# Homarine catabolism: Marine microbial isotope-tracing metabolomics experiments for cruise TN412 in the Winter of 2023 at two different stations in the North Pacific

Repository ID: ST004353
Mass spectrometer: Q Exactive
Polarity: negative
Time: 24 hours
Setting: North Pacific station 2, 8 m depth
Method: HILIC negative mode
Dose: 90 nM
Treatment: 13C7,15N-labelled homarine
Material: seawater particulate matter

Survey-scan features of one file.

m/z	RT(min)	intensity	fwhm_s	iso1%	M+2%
134.059	13.45	5.9e4	23	-	-
69.016	13.45	5.4e4	16	-	-
148.070	13.45	5.2e4	10	-	-
163.070	13.45	5.1e4	9	-	-
176.065	13.45	4.5e4	14	-	-
140.046	13.46	1.9e5	26	-	-
104.024	13.46	1.9e5	19	-	-
198.956	13.46	8.6e4	121	-	-
141.030	13.46	7.9e4	11	-	-
168.077	13.46	6.8e4	21	-	-
155.045	13.46	5.9e4	44	-	-
187.081	13.46	5.5e4	5	-	-
149.082	13.46	5.4e4	22	-	-
71.013	13.46	5.3e4	13	-	-
110.035	13.48	4.1e5	8	-	-
173.977	13.54	4.3e4	16	-	-
79.029	13.57	1.7e5	82	-	-
61.017	13.57	8.5e4	7	-	-
83.032	13.57	5.1e4	29	-	-
176.093	13.57	4.4e4	10	-	-
61.115	13.59	1.6e5	27	-	-
322.918	13.59	5.0e4	29	-	-
179.093	13.63	4.9e4	31	-	-
89.023	13.66	2.3e5	9	-	-
78.918	13.66	1.0e5	7	-	-
172.993	13.66	7.0e4	9	-	-
123.030	13.66	6.9e4	55	-	-
223.073	13.66	6.1e4	31	-	-
93.019	13.66	5.2e4	46	-	-
206.068	13.66	4.2e4	6	-	-
126.019	13.68	4.8e4	17	-	-
163.070	13.69	5.0e4	6	-	-
97.040	13.71	3.6e5	41	-	-
120.019	13.71	1.9e5	13	-	-
124.014	13.71	6.6e4	32	-	-
215.068	13.71	5.0e4	26	-	-
164.057	13.71	4.9e4	42	-	-
61.006	13.71	4.4e4	6	-	-
226.941	13.71	4.4e4	28	-	-
189.089	13.71	4.1e4	10	-	-
